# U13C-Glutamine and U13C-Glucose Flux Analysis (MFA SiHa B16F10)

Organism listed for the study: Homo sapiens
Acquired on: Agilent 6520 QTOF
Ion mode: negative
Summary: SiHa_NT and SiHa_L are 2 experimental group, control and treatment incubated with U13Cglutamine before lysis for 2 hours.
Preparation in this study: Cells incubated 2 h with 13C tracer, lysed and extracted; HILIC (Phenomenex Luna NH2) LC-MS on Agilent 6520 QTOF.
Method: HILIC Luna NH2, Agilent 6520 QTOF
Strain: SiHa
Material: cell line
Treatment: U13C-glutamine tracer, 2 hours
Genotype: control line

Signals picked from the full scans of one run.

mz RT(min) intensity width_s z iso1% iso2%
836.152 13.83 2.9e3 16 1 32 -
255.233 13.83 2.0e3 22 - - -
853.117 13.83 1.8e3 17 - - -
120.037 13.83 1.1e3 13 - - -
399.041 13.83 1.0e3 6 - - -
319.001 13.85 2.4e3 20 - - -
470.024 13.85 1.7e3 17 - - -
983.001 13.85 1.7e3 53 - - -
832.138 13.85 1.1e3 12 1 60 74
417.092 13.87 1.6e3 15 - - -
379.956 13.88 1.6e3 15 - - -
439.077 13.88 1.4e3 11 - - -
265.147 13.88 1.3e3 16 - - -
227.101 13.88 1.2e3 46 - - -
434.059 13.88 1.1e3 18 - - -
313.985 13.90 2.1e3 22 - - -
758.070 13.90 1.1e3 17 - - -
283.264 13.92 2.1e3 130 - - -
412.077 13.92 1.4e3 14 - - -
487.098 13.92 9.9e2 15 - - -
391.283 13.93 1.1e3 32 - - -
384.977 13.95 1.3e3 12 - - -
750.028 13.95 9.9e2 15 - - -
724.075 13.97 2.5e3 16 1 35 -
728.045 13.97 1.5e3 19 - - -
388.998 13.97 9.9e2 16 - - -
167.079 13.98 1.6e3 35 - - -
285.097 13.98 1.4e3 23 - - -
746.058 13.98 1.3e3 14 - - -
706.057 14.00 2.4e3 11 1 36 -
283.035 14.02 2.5e3 19 - - -
156.011 14.02 1.6e3 20 - - -
181.006 14.02 1.3e3 27 - - -
230.927 14.02 1.2e3 35 - - -
584.016 14.03 1.4e3 21 - - -
204.968 14.03 1.0e3 19 - - -
263.006 14.03 1.0e3 7 - - -
294.903 14.05 3.4e3 31 - - -
349.009 14.05 2.5e3 13 - - -
334.895 14.05 1.6e3 30 - - -
244.046 14.07 1.2e3 13 - - -
124.964 14.08 1.7e3 32 - - -
185.090 14.08 1.6e3 42 - - -
164.970 14.08 1.4e3 12 - - -
416.268 14.10 1.6e3 72 - - -
291.054 14.10 1.0e3 6 - - -
98.952 14.12 2.7e3 46 - - -
405.156 14.12 2.6e3 75 - - -
202.054 14.12 1.1e3 21 - - -
120.038 14.12 1.0e3 10 - - -
291.098 14.13 1.1e3 6 - - -
261.127 14.13 1.0e3 46 - - -
174.059 14.15 2.0e3 59 - - -
198.964 14.15 1.8e3 14 - - -
164.966 14.15 1.5e3 24 - - -
285.046 14.15 1.3e3 31 - - -
255.233 14.20 1.8e3 113 - - -
275.107 14.20 1.3e3 33 - - -
254.960 14.22 2.1e3 48 - - -
459.305 14.22 1.1e3 31 - - -
286.912 14.22 1.0e3 19 - - -
289.064 14.23 1.3e3 9 - - -
156.952 14.25 3.2e3 45 - - -
233.047 14.25 2.3e3 33 - - -
192.069 14.25 1.3e3 61 - - -
255.024 14.25 1.0e3 20 - - -
211.077 14.25 1.0e3 29 - - -
233.924 14.27 1.2e3 19 - - -
473.284 14.27 1.2e3 42 - - -
234.924 14.27 1.2e3 29 - - -
162.961 14.27 1.2e3 23 - - -
216.921 14.27 1.2e3 31 - - -
441.135 14.27 1.0e3 23 - - -
204.913 14.28 2.1e3 26 - - -
198.965 14.28 1.4e3 9 - - -
331.267 14.28 1.1e3 52 - - -
325.025 14.28 1.0e3 9 - - -
176.928 14.30 1.7e3 22 - - -
475.301 14.30 1.1e3 60 1 47 -
441.131 14.30 1.1e3 11 - - -
198.962 14.32 1.7e3 18 - - -
292.891 14.32 1.7e3 15 - - -
134.973 14.33 2.3e3 76 - - -
247.045 14.33 2.2e3 51 - - -
253.022 14.33 1.7e3 33 - - -
258.921 14.33 1.4e3 35 - - -
292.895 14.35 1.4e3 15 - - -
196.994 14.40 1.4e3 32 - - -
432.263 14.40 1.2e3 51 - - -
289.059 14.40 1.2e3 11 - - -
167.074 14.42 1.1e3 6 - - -
515.294 14.42 1.0e3 13 - - -
461.285 14.43 1.2e3 20 - - -
461.291 14.47 1.1e3 18 - - -
258.918 14.48 1.5e3 9 - - -
195.053 14.50 2.8e3 19 - - -
274.904 14.50 1.7e3 17 - - -
399.987 14.50 1.6e3 28 - - -
322.014 14.50 1.3e3 28 - - -
193.055 14.50 1.2e3 87 - - -
135.040 14.50 1.1e3 18 - - -
286.043 14.50 1.0e3 13 - - -
214.937 14.52 1.7e3 23 - - -
328.164 14.53 1.8e3 21 - - -
200.901 14.53 1.2e3 14 - - -
133.049 14.53 1.1e3 24 - - -
169.046 14.55 3.2e3 20 - - -
218.910 14.55 1.4e3 18 - - -
285.100 14.55 1.4e3 17 - - -
154.062 14.55 1.2e3 22 - - -
195.050 14.57 2.8e3 32 - - -
279.048 14.57 2.6e3 26 - - -
150.078 14.57 2.1e3 16 - - -
445.091 14.57 1.5e3 11 - - -
583.054 14.57 1.4e3 21 - - -
297.107 14.58 2.0e3 20 - - -
358.112 14.58 1.9e3 24 - - -
425.148 14.58 1.5e3 17 - - -
152.012 14.60 3.3e3 23 - - -
449.107 14.60 3.2e3 18 - - -
306.062 14.60 2.4e3 5 - - -
118.952 14.60 2.3e3 27 - - -
666.160 14.60 1.7e3 16 1 36 -
688.140 14.60 1.5e3 18 - - -
527.071 14.60 1.2e3 23 - - -
570.175 14.60 1.1e3 13 - - -
592.153 14.60 1.1e3 12 - - -
200.069 14.60 1.0e3 8 - - -
356.024 14.62 3.3e3 25 - - -
561.071 14.62 2.3e3 20 - - -
178.973 14.62 2.0e3 26 - - -
458.191 14.62 1.6e3 11 - - -
319.072 14.62 1.5e3 12 - - -
471.088 14.62 1.3e3 21 - - -
465.088 14.62 1.2e3 7 - - -
350.014 14.62 1.2e3 19 - - -
726.124 14.62 1.2e3 14 1 29 -
276.900 14.62 1.1e3 12 - - -
60.994 14.62 1.1e3 26 - - -
543.072 14.62 1.0e3 19 - - -
731.256 14.62 1.0e3 15 - - -
242.945 14.63 1.8e3 15 - - -
379.994 14.63 1.7e3 17 - - -
358.014 14.63 1.7e3 20 - - -
240.956 14.63 1.2e3 21 - - -
548.191 14.65 3.3e3 15 1 24 -
256.896 14.65 2.6e3 23 - - -
443.108 14.65 1.5e3 11 - - -
211.082 14.65 1.0e3 12 - - -
245.062 14.65 1.0e3 22 - - -
136.043 14.67 3.1e3 26 - - -
570.169 14.67 1.2e3 13 - - -
168.161 14.67 1.2e3 11 - - -
447.127 14.67 1.1e3 16 - - -
319.074 14.68 1.4e3 9 - - -
390.136 14.70 1.0e3 33 - - -
177.037 14.73 1.2e3 10 - - -
218.912 14.73 1.1e3 18 - - -
150.079 14.75 1.7e3 13 - - -
272.873 14.78 1.2e3 28 - - -
193.055 14.80 1.2e3 18 - - -
449.290 14.82 1.2e3 131 - - -
214.930 14.82 1.1e3 9 - - -
289.114 14.83 2.3e3 13 - - -
433.292 14.83 1.6e3 114 - - -
274.898 14.83 1.3e3 6 - - -
447.273 14.83 1.2e3 60 - - -
387.116 14.85 1.0e3 19 - - -
234.922 14.87 1.7e3 18 - - -
150.935 14.87 1.5e3 71 - - -
325.021 14.87 1.4e3 14 - - -
293.126 14.87 1.1e3 17 - - -
174.061 14.88 1.4e3 4 - - -
473.284 14.88 1.0e3 20 - - -
275.112 14.90 1.7e3 7 - - -
152.931 14.90 9.9e2 82 - - -
286.911 14.92 1.4e3 15 - - -
208.069 14.92 1.1e3 61 - - -
156.948 14.93 2.6e3 35 - - -
258.039 14.93 1.5e3 16 - - -
196.992 14.93 1.1e3 12 - - -
233.924 14.95 1.5e3 21 - - -
253.021 14.95 1.4e3 29 - - -
265.148 14.98 2.6e3 32 - - -
208.934 14.98 1.5e3 22 - - -
371.242 14.98 1.0e3 12 - - -
533.106 15.00 2.3e3 15 1 24 -
143.106 15.00 1.1e3 15 - - -
210.923 15.02 1.2e3 26 - - -
167.997 15.03 2.0e3 17 - - -
549.082 15.03 1.3e3 21 - - -
241.060 15.03 1.2e3 17 - - -
527.100 15.03 1.1e3 16 - - -
141.063 15.03 1.0e3 6 - - -
549.088 15.07 1.2e3 16 - - -
208.073 15.07 1.0e3 10 - - -
331.065 15.08 1.2e3 8 - - -
343.211 15.08 1.1e3 21 - - -
527.095 15.08 1.1e3 15 - - -
184.109 15.10 1.7e3 23 - - -
